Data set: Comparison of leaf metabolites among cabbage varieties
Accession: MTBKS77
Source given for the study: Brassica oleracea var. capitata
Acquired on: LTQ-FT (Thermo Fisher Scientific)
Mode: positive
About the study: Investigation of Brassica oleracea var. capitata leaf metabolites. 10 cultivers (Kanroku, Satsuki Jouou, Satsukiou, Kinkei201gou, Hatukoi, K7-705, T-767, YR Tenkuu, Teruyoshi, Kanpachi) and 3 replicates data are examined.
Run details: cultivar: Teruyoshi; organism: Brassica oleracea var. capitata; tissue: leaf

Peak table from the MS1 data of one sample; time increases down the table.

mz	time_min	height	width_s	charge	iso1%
723.180	6.39	2.6e4	21	-	-
494.147	6.39	2.6e4	18	-	-
432.170	6.42	3.9e4	9	-	-
723.162	6.42	2.9e4	18	-	-
707.222	6.47	3.4e4	13	-	-
462.181	6.47	2.5e4	26	-	-
360.157	6.47	2.4e4	26	-	-
475.176	6.51	3.5e4	21	-	-
476.161	6.51	2.3e4	16	-	-
489.186	6.51	2.0e4	17	-	-
147.076	6.54	2.5e4	11	-	-
381.084	6.54	2.3e4	15	-	-
365.105	6.54	2.3e4	10	-	-
623.190	6.54	9.5e3	7	-	-
302.027	6.57	3.2e4	7	-	-
222.097	6.57	2.8e4	7	-	-
205.118	6.57	2.0e4	7	-	-
335.056	6.57	1.1e4	7	-	-
264.074	6.59	2.9e4	12	-	-
810.899	6.65	2.3e4	12	-	-
981.471	6.65	1.4e4	7	2	72
610.260	6.65	1.4e4	23	-	-
432.170	6.65	1.1e4	9	-	-
258.110	6.65	9.9e3	9	-	-
489.177	6.65	7.4e3	9	-	-
623.202	6.65	6.5e3	9	-	-
147.076	6.70	3.3e4	29	-	-
263.014	6.70	2.9e4	16	-	-
611.287	6.70	2.7e4	17	-	-
1043.377	6.70	1.6e4	7	-	-
379.032	6.70	1.1e4	16	-	-
610.210	6.70	1.1e4	9	-	-
381.085	6.70	9.4e3	11	-	-
380.023	6.70	9.4e3	17	-	-
308.000	6.70	6.4e3	11	-	-
236.183	6.75	2.9e4	29	-	-
540.612	6.75	2.3e4	16	-	-
249.206	6.77	3.0e4	9	-	-
263.011	6.77	1.8e4	11	-	-
195.088	6.77	1.5e4	12	-	-
811.375	6.77	9.8e3	11	-	-
266.232	6.80	2.5e4	12	-	-
610.274	6.80	1.7e4	14	-	-
381.035	6.83	2.0e4	11	-	-
818.411	6.89	2.6e4	14	-	-
266.232	7.11	2.7e4	6	-	-
1101.618	7.14	1.2e4	81	-	-
360.149	7.18	3.4e4	9	-	-
235.176	7.21	3.0e4	54	-	-
811.917	7.21	2.1e4	16	-	-
147.076	7.21	2.1e4	35	-	-
379.030	7.24	1.2e4	20	-	-
360.149	7.27	3.7e4	7	-	-
377.032	7.27	1.1e4	62	-	-
381.035	7.30	1.6e4	15	-	-
610.273	7.36	1.8e4	30	-	-
818.411	7.36	1.7e4	42	-	-
410.037	7.36	1.4e4	15	-	-
195.086	7.36	1.1e4	17	-	-
198.185	7.40	9.2e3	22	-	-
325.112	7.46	1.9e4	24	-	-
811.377	7.46	1.7e4	27	-	-
381.035	7.46	1.6e4	12	-	-
810.899	7.49	3.8e4	59	-	-
811.400	7.49	1.7e4	17	-	-
198.097	7.52	9.1e3	45	-	-
1102.621	7.52	8.5e3	74	-	-
266.232	7.55	3.6e4	40	-	-
266.227	7.55	6.9e3	20	-	-
811.918	7.58	2.5e4	72	-	-
249.206	7.63	2.4e4	51	-	-
382.029	7.63	1.8e4	58	-	-
641.269	7.63	1.4e4	14	-	-
379.029	7.63	6.5e3	41	-	-
378.039	7.69	2.8e4	356	1	26
195.087	7.69	1.4e4	80	-	-
818.913	7.69	1.0e4	21	-	-
381.035	7.72	1.7e4	14	-	-
409.018	7.75	1.4e4	12	-	-
242.087	7.75	1.0e4	17	-	-
308.091	7.78	1.9e4	13	-	-
437.971	7.78	1.8e4	10	-	-
230.990	7.81	2.4e4	10	-	-
427.016	7.81	1.5e4	23	-	-
1495.788	7.81	1.4e4	25	-	-
426.009	7.81	1.0e4	27	-	-
198.185	7.81	9.7e3	8	-	-
1101.736	7.81	5.1e3	13	-	-
610.295	7.85	9.6e3	34	-	-
266.232	7.89	3.1e4	13	-	-
409.019	7.89	2.6e4	12	-	-
402.087	7.89	1.7e4	14	-	-
381.035	7.89	1.7e4	12	-	-
619.043	7.91	1.5e4	35	-	-
811.906	7.91	1.1e4	21	-	-
360.150	7.94	2.6e4	24	1	22
223.479	7.94	8.7e3	12	-	-
1101.766	7.94	7.5e3	26	-	-
329.006	7.97	1.1e4	12	-	-
437.972	8.01	3.7e4	33	-	-
618.035	8.01	1.2e4	39	-	-
147.076	8.01	1.0e4	23	-	-
308.085	8.01	7.2e3	18	-	-
437.960	8.01	4.6e3	16	-	-
409.019	8.04	2.8e4	29	-	-
438.980	8.04	2.5e4	37	-	-
230.990	8.08	1.7e4	31	-	-
210.058	8.08	1.4e4	46	-	-
409.008	8.08	4.9e3	23	-	-
266.232	8.11	3.5e4	16	-	-
210.059	8.11	2.0e4	28	-	-
329.006	8.11	7.9e3	16	-	-
402.087	8.15	2.0e4	17	-	-
308.090	8.15	1.3e4	11	-	-
309.997	8.15	1.1e4	26	-	-
611.262	8.15	6.4e3	26	-	-
379.038	8.18	3.5e4	12	-	-
540.611	8.18	2.5e4	45	-	-
159.112	8.18	1.5e4	18	-	-
906.427	8.21	1.3e4	67	1	53
379.967	8.24	1.2e4	41	-	-
310.112	8.24	8.0e3	7	-	-
609.233	8.24	5.1e3	15	-	-
380.037	8.27	7.2e3	26	-	-
1495.787	8.31	1.3e4	102	-	-
310.113	8.31	1.2e4	14	-	-
329.006	8.31	9.4e3	26	-	-
159.113	8.34	2.1e4	10	-	-
906.929	8.34	1.4e4	44	-	-
1123.675	8.34	1.1e4	29	-	-
1146.754	8.34	9.5e3	26	-	-
351.013	8.34	8.4e3	17	-	-
147.076	8.37	6.5e3	18	-	-
236.184	8.40	3.0e4	71	-	-
159.113	8.40	2.1e4	7	-	-
308.091	8.43	2.4e4	29	-	-
308.000	8.43	1.1e4	65	-	-
391.284	8.49	1.0e4	19	-	-
818.913	8.49	8.2e3	14	-	-
366.284	8.49	8.2e3	16	-	-
381.035	8.54	1.4e4	14	-	-
224.185	8.54	1.2e4	45	-	-
382.029	8.57	1.2e4	36	-	-
641.270	8.57	1.1e4	23	-	-
810.452	8.57	5.2e3	46	-	-
811.877	8.57	5.1e3	79	-	-
310.113	8.60	6.9e3	13	-	-
223.473	8.60	6.4e3	14	-	-
159.113	8.63	2.4e4	14	-	-
309.094	8.63	6.0e3	15	-	-
360.150	8.67	1.3e4	29	-	-
1119.644	8.67	6.9e3	28	-	-
224.185	8.70	1.2e4	17	-	-
610.295	8.70	7.9e3	16	-	-
159.113	8.73	1.4e4	11	-	-
812.416	8.73	9.4e3	23	-	-
610.305	8.73	8.4e3	59	-	-
379.038	8.78	3.8e4	54	-	-
612.207	8.81	2.1e4	69	-	-
195.087	8.81	1.0e4	20	-	-
309.997	8.81	1.0e4	11	-	-
609.234	8.81	4.9e3	26	-	-
308.091	8.85	3.1e4	27	-	-
359.744	8.85	1.1e4	38	-	-
269.814	8.85	8.5e3	18	-	-
1147.755	8.85	8.1e3	34	-	-
1119.654	8.85	7.2e3	22	-	-
198.185	8.88	1.1e4	75	-	-
610.210	8.91	1.6e4	17	-	-
539.623	8.91	1.1e4	43	-	-
469.353	8.94	2.2e4	35	-	-
249.206	8.94	2.0e4	26	-	-
224.185	8.94	1.4e4	11	-	-
1118.644	8.94	9.3e3	214	-	-
308.000	8.99	8.7e3	21	-	-
391.284	8.99	7.6e3	26	-	-
539.604	9.03	1.0e4	25	-	-
381.035	9.06	1.6e4	31	-	-
210.061	9.06	1.6e4	34	-	-
269.811	9.06	1.0e4	65	-	-
610.295	9.06	8.5e3	29	-	-
249.206	9.09	1.8e4	30	-	-
610.273	9.09	1.6e4	80	-	-
811.902	9.09	1.2e4	17	-	-
359.749	9.09	1.2e4	90	-	-
359.753	9.12	1.1e4	18	-	-
906.929	9.12	6.1e3	17	-	-
834.404	9.12	6.0e3	17	-	-
171.076	9.16	2.0e4	11	-	-
380.038	9.16	8.2e3	62	-	-
224.186	9.21	1.2e4	15	-	-
470.356	9.24	1.7e4	82	-	-
611.276	9.24	6.7e3	15	-	-
171.074	9.24	5.7e3	42	-	-
539.626	9.27	1.1e4	58	-	-
308.000	9.27	9.6e3	42	-	-
324.206	9.27	9.3e3	13	-	-
266.232	9.30	3.7e4	95	-	-
171.076	9.30	1.9e4	10	-	-
753.065	9.34	1.1e4	11	-	-
171.113	9.34	7.8e3	20	-	-
1230.771	9.37	8.4e3	15	1	103
1102.623	9.37	8.1e3	73	-	-
171.076	9.42	1.8e4	9	-	-
269.812	9.42	8.7e3	44	-	-
195.087	9.45	1.2e4	40	-	-
391.284	9.45	1.0e4	38	-	-
469.339	9.45	4.7e3	57	-	-
224.185	9.48	1.2e4	27	-	-
377.046	9.48	4.5e3	10	-	-
381.035	9.52	1.5e4	25	-	-
755.062	9.52	6.0e3	37	-	-
195.087	9.55	9.7e3	16	-	-
223.478	9.55	6.8e3	12	-	-
236.184	9.58	2.9e4	31	-	-
614.206	9.58	3.2e3	13	-	-
810.953	9.61	6.0e3	51	-	-
1146.752	9.66	1.2e4	63	-	-
198.185	9.69	1.1e4	14	-	-
1124.677	9.69	1.0e4	16	-	-
753.066	9.69	7.6e3	25	-	-
607.265	9.69	5.4e3	17	-	-
469.353	9.72	2.7e4	58	-	-
551.852	9.72	1.6e4	96	-	-
249.206	9.72	1.5e4	17	-	-
612.208	9.72	1.3e4	36	-	-
359.753	9.72	8.3e3	23	-	-
612.289	9.72	7.5e3	8	-	-
324.207	9.76	1.0e4	36	-	-
1147.755	9.79	1.0e4	33	-	-
641.269	9.79	9.3e3	52	-	-
215.851	9.79	7.1e3	31	-	-
551.332	9.85	4.6e3	14	-	-
1121.732	9.85	4.2e3	13	-	-
266.232	9.90	3.2e4	17	-	-
377.032	9.90	9.1e3	168	-	-
380.040	9.90	6.4e3	60	-	-
268.061	9.90	5.6e3	15	-	-
811.437	9.94	5.0e3	11	-	-
195.087	9.97	1.1e4	19	-	-
198.185	9.97	1.0e4	16	-	-
249.206	10.00	1.8e4	25	-	-
143.118	10.00	6.8e3	69	-	-
1119.647	10.00	5.9e3	60	-	-
223.480	10.03	1.5e4	19	-	-
324.206	10.03	9.0e3	10	-	-
611.264	10.03	6.6e3	40	-	-
610.304	10.03	5.6e3	57	-	-
376.046	10.07	1.3e4	62	-	-
381.035	10.10	1.7e4	42	-	-
1123.677	10.10	1.4e4	16	-	-
818.913	10.10	1.1e4	36	-	-
171.076	10.10	1.0e4	32	-	-
391.284	10.15	1.1e4	79	-	-
224.185	10.15	9.3e3	42	-	-
308.000	10.15	9.0e3	57	-	-
249.201	10.15	5.0e3	25	-	-
640.285	10.15	5.0e3	16	-	-
402.085	10.18	2.9e4	14	-	-
329.006	10.18	1.1e4	9	-	-
309.997	10.18	8.7e3	126	-	-
230.990	10.21	1.5e4	7	-	-
236.184	10.23	3.4e4	47	-	-
409.015	10.23	2.1e4	16	-	-
1101.734	10.23	6.2e3	9	-	-
906.908	10.23	4.0e3	11	-	-
234.061	10.26	2.5e4	8	-	-
631.007	10.26	2.3e4	11	-	-
409.008	10.26	1.4e4	16	-	-
402.077	10.26	1.3e4	13	-	-
385.061	10.26	1.1e4	6	-	-
647.025	10.26	9.7e3	17	-	-
615.034	10.26	9.2e3	8	-	-
210.060	10.29	3.7e4	19	1	24
210.058	10.29	3.1e4	13	-	-
601.045	10.29	1.9e4	13	-	-
171.076	10.29	1.5e4	23	-	-
619.056	10.29	1.3e4	13	-	-
195.087	10.29	1.1e4	11	-	-
629.999	10.29	1.1e4	9	-	-
599.057	10.29	1.0e4	14	-	-
437.960	10.29	9.3e3	16	-	-
438.968	10.29	7.9e3	14	-	-
906.428	10.31	1.9e4	18	2	92
801.307	10.31	9.9e3	11	-	-
324.207	10.31	8.8e3	29	-	-
382.029	10.36	1.4e4	49	-	-
329.006	10.39	1.2e4	11	-	-
294.264	10.39	1.0e4	35	-	-
281.008	10.39	7.6e3	22	-	-
266.232	10.45	2.8e4	9	-	-
249.206	10.48	2.0e4	52	-	-
810.452	10.48	3.9e3	23	-	-
359.748	10.51	8.0e3	15	-	-
266.232	10.55	3.3e4	84	-	-
195.087	10.60	1.1e4	17	-	-
236.184	10.63	3.2e4	34	-	-
268.061	10.63	5.6e3	13	-	-
381.029	10.63	4.0e3	22	-	-
469.360	10.63	3.7e3	13	-	-
377.037	10.66	1.4e4	46	-	-
610.273	10.70	1.2e4	42	-	-
224.185	10.70	1.0e4	42	-	-
359.754	10.70	9.0e3	15	-	-
812.417	10.70	7.1e3	20	-	-
1119.649	10.70	6.5e3	29	-	-
195.087	10.73	1.3e4	25	-	-
332.132	10.73	1.0e4	14	-	-
332.127	10.78	8.1e3	14	-	-
607.263	10.78	7.6e3	30	-	-
381.035	10.81	1.6e4	27	-	-
641.269	10.81	9.1e3	20	-	-
324.206	10.84	1.0e4	22	-	-
259.090	10.87	2.4e4	14	-	-
259.088	10.87	1.9e4	11	-	-
1147.757	10.87	1.1e4	35	-	-
810.954	10.87	5.8e3	52	-	-
469.347	10.87	5.3e3	27	-	-
235.173	10.87	2.9e3	22	-	-
171.077	10.90	1.2e4	16	-	-
198.185	10.90	1.0e4	48	-	-
382.029	10.93	1.4e4	44	-	-
324.207	10.93	9.7e3	36	-	-
811.902	10.93	9.2e3	61	-	-
223.483	10.93	5.7e3	16	-	-
610.305	10.96	4.9e3	18	-	-
380.038	11.01	7.6e3	29	-	-
269.815	11.01	6.9e3	25	-	-
207.159	11.01	5.1e3	40	-	-
810.937	11.04	9.8e3	64	-	-
166.072	11.04	8.4e3	10	-	-
268.061	11.04	8.2e3	18	-	-
811.401	11.08	1.8e4	42	-	-
195.087	11.14	1.2e4	16	-	-
391.284	11.17	1.0e4	38	-	-
818.914	11.17	9.8e3	22	-	-
539.615	11.17	8.8e3	24	-	-
540.593	11.17	5.9e3	29	-	-
1101.733	11.17	5.3e3	18	-	-
613.158	11.22	2.6e4	18	-	-
551.351	11.22	2.5e4	22	2	58
334.149	11.22	1.4e4	9	-	-
307.081	11.22	1.4e4	22	-	-
274.006	11.22	1.2e4	11	-	-
182.081	11.22	9.7e3	13	-	-
540.603	11.22	5.7e3	13	-	-
236.184	11.26	3.0e4	51	-	-
307.077	11.26	1.1e4	14	-	-
359.745	11.26	7.9e3	12	-	-
551.331	11.26	6.4e3	18	-	-
308.091	11.29	7.0e3	14	-	-
172.133	11.29	5.0e3	22	-	-
539.623	11.35	1.3e4	34	-	-
249.206	11.38	1.6e4	34	-	-
541.281	11.38	1.1e4	54	-	-
308.000	11.38	1.0e4	15	-	-
539.632	11.38	9.6e3	19	-	-
551.852	11.41	1.4e4	33	-	-
195.087	11.41	1.1e4	33	-	-
224.185	11.41	8.2e3	25	-	-
268.061	11.46	9.9e3	20	-	-
1103.627	11.46	4.2e3	17	-	-
469.347	11.50	7.3e3	18	-	-
380.039	11.50	6.1e3	64	-	-
1120.727	11.53	2.0e4	103	-	-
381.035	11.53	1.7e4	39	-	-
810.436	11.53	1.2e4	194	-	-
610.273	11.53	1.0e4	15	-	-
182.081	11.56	1.5e4	21	-	-
324.207	11.56	1.0e4	30	-	-
198.185	11.56	1.0e4	15	-	-
223.485	11.56	6.8e3	46	-	-
641.270	11.60	1.1e4	60	-	-
143.118	11.63	9.0e3	35	-	-
810.452	11.63	7.3e3	59	-	-
380.300	11.68	1.4e4	28	-	-
753.065	11.68	1.1e4	19	-	-
173.126	11.71	2.1e4	15	-	-
132.102	11.71	1.4e4	13	-	-
223.108	11.71	1.4e4	24	-	-
1139.650	11.71	8.4e3	66	-	-
610.305	11.74	5.5e3	11	-	-
274.006	11.78	7.0e3	21	-	-
469.353	11.84	3.7e4	17	-	-
540.612	11.84	3.4e4	17	3	88
1147.755	11.93	1.3e4	9	-	-
1124.680	11.93	1.1e4	45	-	-
612.181	11.93	5.5e3	13	-	-
818.913	11.96	1.4e4	32	-	-
195.087	12.00	1.5e4	11	-	-
610.295	12.00	1.1e4	26	-	-
382.028	12.03	1.4e4	52	-	-
610.260	12.06	2.3e4	114	-	-
338.253	12.06	1.6e4	14	-	-
263.142	12.08	4.0e4	10	-	-
380.300	12.08	3.9e4	11	-	-
319.149	12.08	3.1e4	13	-	-
132.101	12.08	2.4e4	17	-	-
625.275	12.08	1.7e4	28	-	-
384.222	12.13	3.1e4	8	-	-
